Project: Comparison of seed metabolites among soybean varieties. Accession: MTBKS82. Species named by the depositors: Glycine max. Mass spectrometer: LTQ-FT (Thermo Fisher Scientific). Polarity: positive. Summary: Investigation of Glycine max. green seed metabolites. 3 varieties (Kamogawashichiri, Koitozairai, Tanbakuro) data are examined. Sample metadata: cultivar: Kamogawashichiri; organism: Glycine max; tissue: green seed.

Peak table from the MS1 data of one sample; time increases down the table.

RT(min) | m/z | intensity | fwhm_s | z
55.76 | 540.612 | 2.3e3 | 32 | -
55.76 | 810.440 | 1.2e3 | 43 | -
55.76 | 1102.790 | 1.1e3 | 59 | -
55.81 | 376.019 | 2.2e3 | 43 | -
55.81 | 1132.613 | 1.0e3 | 59 | -
55.81 | 304.640 | 9.9e2 | 21 | -
55.81 | 1134.711 | 9.9e2 | 29 | -
55.81 | 117.589 | 9.5e2 | 58 | -
55.85 | 716.523 | 2.1e3 | 56 | -
55.85 | 1123.472 | 1.6e3 | 59 | -
55.85 | 873.611 | 9.9e2 | 56 | -
55.90 | 561.819 | 1.7e3 | 78 | -
55.90 | 570.826 | 1.1e3 | 43 | -
55.90 | 561.830 | 9.2e2 | 53 | -
55.95 | 380.027 | 9.2e2 | 67 | -
55.99 | 1125.743 | 1.4e3 | 72 | -
55.99 | 607.266 | 1.2e3 | 19 | -
55.99 | 740.523 | 1.1e3 | 40 | -
56.04 | 1119.697 | 2.2e3 | 16 | 1
56.04 | 391.284 | 1.0e3 | 53 | -
56.04 | 435.788 | 8.7e2 | 56 | -
56.08 | 1125.599 | 1.1e3 | 59 | -
56.12 | 378.038 | 3.3e3 | 37 | -
56.12 | 378.016 | 2.4e3 | 56 | -
56.12 | 378.042 | 1.6e3 | 69 | -
56.12 | 703.510 | 1.1e3 | 75 | -
56.12 | 117.589 | 9.2e2 | 13 | -
56.17 | 1139.700 | 2.9e3 | 27 | -
56.17 | 1124.512 | 2.4e3 | 100 | 1
56.17 | 376.019 | 2.1e3 | 34 | -
56.17 | 376.048 | 1.3e3 | 43 | -
56.17 | 1119.782 | 1.1e3 | 67 | -
56.17 | 188.017 | 1.1e3 | 64 | -
56.17 | 1139.484 | 8.6e2 | 40 | -
56.21 | 1123.736 | 3.7e3 | 64 | 1
56.21 | 1123.590 | 3.6e3 | 59 | -
56.21 | 1123.784 | 2.2e3 | 59 | 1
56.21 | 540.947 | 1.9e3 | 43 | -
56.21 | 1123.818 | 1.8e3 | 67 | -
56.21 | 1140.745 | 1.6e3 | 83 | -
56.21 | 376.053 | 1.2e3 | 24 | -
56.21 | 1104.705 | 1.2e3 | 26 | -
56.26 | 235.177 | 2.8e3 | 35 | 1
56.26 | 562.321 | 1.3e3 | 100 | -
56.26 | 810.871 | 9.0e2 | 43 | -
56.26 | 1123.866 | 8.8e2 | 30 | -
56.30 | 569.806 | 8.3e2 | 21 | -
56.34 | 872.555 | 1.2e3 | 22 | -
56.34 | 188.017 | 9.4e2 | 35 | -
56.39 | 811.419 | 2.6e3 | 80 | -
56.39 | 1124.761 | 2.1e3 | 102 | -
56.39 | 308.001 | 1.4e3 | 30 | -
56.39 | 874.586 | 1.2e3 | 14 | -
56.43 | 714.506 | 1.9e3 | 22 | -
56.43 | 609.295 | 1.7e3 | 124 | -
56.43 | 378.046 | 1.4e3 | 56 | -
56.43 | 561.820 | 1.4e3 | 19 | -
56.43 | 376.048 | 1.3e3 | 19 | -
56.43 | 304.641 | 1.0e3 | 32 | -
56.48 | 568.428 | 4.4e3 | 19 | 1
56.48 | 585.430 | 1.6e3 | 14 | -
56.48 | 309.998 | 1.2e3 | 91 | -
56.48 | 1146.756 | 9.6e2 | 30 | -
56.52 | 551.425 | 5.1e3 | 14 | 1
56.52 | 567.421 | 1.8e3 | 16 | 1
56.52 | 117.590 | 1.0e3 | 14 | -
56.57 | 235.184 | 2.6e3 | 48 | -
56.69 | 386.765 | 7.9e3 | 6 | -
56.69 | 483.202 | 6.6e3 | 10 | -
56.69 | 386.665 | 5.7e3 | 12 | -
56.69 | 807.302 | 5.2e3 | 8 | -
56.69 | 1009.319 | 4.5e3 | 8 | -
56.72 | 1494.584 | 6.7e3 | 15 | -
56.72 | 483.211 | 5.9e3 | 8 | -
